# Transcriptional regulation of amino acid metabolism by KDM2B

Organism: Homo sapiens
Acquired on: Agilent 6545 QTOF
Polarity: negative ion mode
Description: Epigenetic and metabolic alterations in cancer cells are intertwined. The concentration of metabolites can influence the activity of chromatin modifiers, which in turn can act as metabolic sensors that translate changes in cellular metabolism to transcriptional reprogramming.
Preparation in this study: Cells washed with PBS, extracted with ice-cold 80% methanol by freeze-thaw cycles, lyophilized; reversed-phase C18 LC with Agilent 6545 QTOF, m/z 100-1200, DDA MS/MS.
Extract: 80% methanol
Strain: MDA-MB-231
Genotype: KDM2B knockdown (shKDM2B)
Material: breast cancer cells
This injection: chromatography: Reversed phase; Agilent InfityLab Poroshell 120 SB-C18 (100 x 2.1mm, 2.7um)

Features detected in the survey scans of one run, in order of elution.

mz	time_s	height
620.024	875	3.7e4
279.054	876	1.1e5
679.022	876	6.9e4
394.296	876	4.5e4
374.990	876	4.1e4
255.196	876	6.5e4
385.011	876	5.1e4
463.001	877	7.1e4
657.060	877	5.3e4
185.006	877	4.4e4
363.008	877	3.8e4
599.015	877	8.3e4
459.009	877	6.7e4
287.039	877	5.6e4
377.005	877	4.6e4
464.303	878	8.9e4
543.028	878	6.4e4
282.981	878	6.7e4
539.015	878	6.6e4
315.182	878	6.5e4
667.022	878	4.0e4
622.995	878	3.9e4
587.015	879	1.4e5
455.015	879	1.2e5
416.999	879	7.4e4
507.007	879	7.1e4
711.028	879	5.9e4
311.223	879	5.8e4
341.179	879	1.7e5
565.012	879	1.0e5
605.004	879	9.1e4
477.018	879	6.7e4
509.005	879	6.5e4
595.022	879	5.7e4
533.006	880	8.8e4
479.016	880	7.3e4
439.119	880	4.7e4
376.986	880	4.5e4
641.026	880	4.2e4
361.011	880	4.5e4
639.028	880	4.0e4
621.039	880	3.9e4
161.044	881	5.4e4
406.995	881	5.6e4
432.992	881	5.5e4
423.240	882	5.1e4
267.010	882	4.7e4
431.014	883	5.7e4
397.109	883	5.1e4
313.239	883	1.1e5
287.223	883	1.1e5
353.136	883	6.7e4
729.018	883	4.1e4
278.052	883	3.8e4
497.024	884	7.8e4
643.043	884	7.4e4
419.013	884	5.8e4
593.026	884	5.4e4
649.033	884	4.6e4
371.015	884	4.3e4
465.018	885	7.2e4
511.002	885	6.3e4
647.014	885	6.0e4
160.976	885	5.5e4
411.007	885	4.7e4
334.996	885	4.4e4
683.033	885	7.7e4
669.017	885	7.6e4
479.015	885	6.5e4
430.994	886	5.8e4
627.026	886	4.8e4
301.012	886	4.5e4
103.023	887	8.4e4
543.008	887	5.9e4
287.122	888	2.6e5
459.009	888	5.3e4
283.192	888	1.2e5
329.197	888	5.2e4
533.042	889	8.3e4
431.015	889	6.4e4
725.045	889	4.9e4
396.992	889	4.3e4
357.229	889	2.1e5
647.055	889	7.0e4
238.037	890	4.3e4
285.207	890	9.5e4
278.052	890	4.3e4
300.992	890	3.8e4
525.018	891	6.1e4
445.011	891	5.4e4
201.149	891	4.2e4
385.011	891	3.9e4
502.995	892	7.1e4
535.002	892	6.3e4
647.015	892	6.0e4
451.038	892	5.3e4
673.032	892	3.9e4
561.017	892	7.2e4
194.030	892	6.9e4
729.057	892	4.1e4
533.006	892	6.9e4
575.015	892	6.3e4
343.213	892	5.8e4
540.992	892	5.4e4
545.006	893	7.3e4
465.018	893	6.6e4
503.014	893	6.5e4
697.050	893	6.4e4
489.017	893	5.8e4
366.981	893	4.8e4
623.035	893	3.8e4
631.022	893	5.9e4
413.005	893	5.4e4
645.039	893	5.3e4
541.012	895	5.7e4
622.995	895	3.6e4
497.006	896	6.9e4
249.153	896	6.6e4
451.002	896	6.3e4
509.005	896	5.8e4
463.022	896	5.5e4
595.022	896	4.9e4
659.014	896	3.6e4
543.028	896	5.7e4
593.046	896	5.3e4
385.011	896	4.6e4
639.029	897	3.7e4
285.126	898	2.4e5
393.099	898	9.3e4
539.015	898	6.3e4
377.258	898	5.3e4
677.045	898	4.3e4
681.017	898	3.6e4
351.009	898	6.0e4
647.014	898	5.1e4
333.079	899	1.1e5
715.041	899	7.4e4
701.023	899	6.7e4
571.021	899	5.7e4
703.043	899	3.7e4
663.030	899	5.2e4
343.159	899	5.2e4
707.055	899	4.3e4
535.002	900	7.7e4
163.039	900	6.5e4
545.006	900	6.2e4
649.012	900	3.9e4
497.024	900	5.5e4
479.016	900	5.3e4
296.617	900	5.2e4
286.997	900	4.7e4
434.989	900	4.4e4
278.052	900	4.0e4
341.179	901	1.1e5
102.956	901	8.3e4
353.180	901	5.5e4
609.019	901	5.2e4
627.049	901	4.4e4
557.006	902	4.9e4
470.989	902	4.3e4
184.983	902	4.6e4
575.035	902	4.2e4
565.012	903	7.6e4
589.032	903	3.7e4
287.223	903	7.3e4
531.008	903	6.5e4
503.015	903	6.5e4
315.182	903	4.9e4
593.026	904	4.8e4
241.181	904	4.2e4
311.132	904	1.1e5
577.012	904	5.9e4
160.976	904	4.7e4
499.002	905	6.1e4
643.022	905	4.3e4
679.060	906	5.9e4
351.185	906	4.9e4
495.028	906	4.3e4
345.169	907	8.3e4
419.032	907	5.6e4
595.022	907	5.3e4
589.032	907	5.0e4
691.021	907	4.1e4
303.057	907	8.7e4
103.023	907	8.6e4
661.033	907	5.9e4
501.037	907	5.6e4
635.015	907	5.4e4
593.025	907	5.2e4
511.002	907	5.0e4
415.002	907	4.4e4
269.006	907	3.6e4
285.207	908	1.3e5
483.109	908	8.3e4
729.018	908	4.9e4
215.165	908	2.8e5
584.998	908	5.0e4
301.012	908	4.4e4
681.017	908	3.8e4
343.213	909	2.3e5
679.022	909	5.7e4
348.060	909	5.0e4
489.017	909	4.7e4
571.022	909	4.6e4
617.004	909	4.6e4
557.006	909	4.6e4
622.995	909	3.9e4
498.291	910	1.8e5
243.196	910	1.6e5
351.009	910	5.8e4
269.132	910	2.7e5
476.999	910	4.4e4
284.224	910	3.7e4
719.013	911	5.1e4
687.005	911	5.0e4
657.059	911	3.9e4
461.080	912	2.2e5
447.085	912	2.0e5
493.091	912	2.0e5
539.115	912	7.8e4
733.030	912	6.2e4
381.108	912	5.4e4
553.129	912	5.2e4
525.031	912	7.9e4
538.117	912	7.1e4
435.009	912	4.2e4
331.249	912	4.1e4
552.135	912	3.6e4
413.025	912	3.6e4
695.034	914	5.2e4
315.255	914	9.0e4
643.043	914	3.9e4
765.037	915	5.0e4
747.047	915	5.0e4
655.000	915	5.0e4
557.024	915	4.8e4
751.018	915	4.5e4
413.005	915	4.5e4
311.223	915	1.1e5
540.991	915	4.9e4
146.011	916	3.9e4
565.049	917	5.8e4
497.006	917	4.8e4
575.016	917	4.6e4
593.026	917	4.6e4
595.041	917	4.1e4
775.041	917	3.9e4
622.995	917	3.7e4
283.192	917	8.7e4
340.187	917	7.5e4
493.011	917	4.7e4
463.002	917	4.2e4
221.947	917	4.0e4
479.034	917	3.9e4
589.011	918	5.0e4
243.160	918	4.4e4
541.012	918	4.4e4
206.050	919	1.0e5
419.032	919	4.4e4
489.018	919	4.3e4
525.017	919	4.3e4
503.016	919	4.2e4
463.022	919	4.0e4
649.012	919	4.0e4
729.054	919	3.9e4
355.195	919	7.2e4
247.170	919	5.0e4
495.028	919	4.9e4
475.001	919	3.8e4
452.999	919	3.7e4
351.009	920	5.5e4
497.025	920	4.8e4
679.060	920	4.6e4
501.037	920	4.4e4
327.218	921	5.4e4
611.033	921	5.0e4
502.996	922	4.5e4
571.021	922	4.4e4
679.022	922	4.4e4
540.992	922	4.2e4
521.005	922	4.1e4
409.109	923	7.3e4
435.009	923	3.9e4
539.015	923	4.1e4
188.932	924	6.6e4
529.031	924	4.7e4
585.018	924	3.8e4
102.956	925	9.6e4
321.211	925	7.8e4
729.055	925	3.9e4
643.041	925	3.7e4
498.291	926	4.3e4
579.028	926	4.0e4
399.027	927	5.0e4
341.179	929	2.3e5
448.307	929	1.4e5
267.161	929	7.2e4
160.976	929	5.2e4
103.023	930	7.4e4
287.223	930	6.4e4
779.053	930	4.3e4
571.022	930	3.9e4
395.015	930	3.6e4
221.947	930	4.6e4
545.024	930	3.9e4
511.002	930	3.7e4
761.026	930	3.6e4
287.040	931	4.1e4
540.992	931	3.8e4
305.187	931	1.5e5
262.182	931	6.7e4
413.025	931	3.7e4
797.044	931	3.7e4
441.098	932	2.0e5
351.048	932	5.3e4
453.287	932	1.8e5
407.281	932	6.8e4
815.032	932	3.8e4
453.099	933	1.1e5
381.019	933	4.3e4
617.004	933	4.3e4
466.996	933	4.2e4
599.015	933	3.9e4
529.011	933	3.8e4
541.012	933	3.8e4
363.072	933	3.7e4
697.051	934	4.2e4
577.031	934	3.7e4
713.023	934	3.7e4
255.233	934	7.5e4
215.165	934	5.5e4
256.192	934	4.3e4
241.181	935	3.6e4
206.050	936	9.8e4
559.022	936	3.8e4
547.021	937	4.1e4
257.006	937	3.7e4
293.180	938	6.5e4
257.212	938	5.8e4
625.010	938	4.0e4
509.024	938	3.7e4
451.002	938	4.2e4
250.057	939	1.7e5
409.094	939	5.9e4
495.007	939	3.6e4
315.255	939	1.2e5
102.956	939	7.7e4
228.990	941	4.0e4
613.031	941	3.6e4
341.164	942	2.8e5
234.186	942	5.8e4
313.239	942	1.3e5
287.223	943	2.7e5
129.020	943	4.1e4
451.003	943	4.0e4
257.212	947	8.8e4
146.011	947	3.9e4
311.223	947	6.1e4
459.064	948	1.7e5
229.181	949	3.0e5
325.148	950	4.5e4
146.030	950	3.7e4
102.956	951	8.8e4
170.870	951	4.0e4
235.170	952	2.3e5
470.088	952	1.7e5
349.181	952	3.9e4
291.161	953	2.6e5
348.184	953	4.5e4
343.213	953	4.4e4
349.057	954	7.9e4
241.181	956	9.4e4
467.015	956	3.8e4
351.009	958	5.6e4
315.255	959	2.4e5
451.002	959	3.9e4
463.022	959	3.9e4
329.234	959	7.1e4
345.061	960	5.8e4
251.969	960	4.7e4
861.018	960	3.6e4
327.218	960	4.4e4
146.011	961	4.0e4
291.161	963	2.7e5
160.975	963	4.4e4
545.125	963	3.8e4
371.172	965	4.2e4
333.135	965	9.6e4
501.036	966	3.6e4
252.967	966	3.6e4
439.119	967	2.4e5
307.159	967	1.4e5
311.223	967	7.3e4
173.027	969	1.6e5
355.195	969	4.5e4
115.919	970	3.6e4
317.187	971	1.1e5
129.020	971	5.4e4
269.213	972	2.3e5
371.244	972	6.8e4
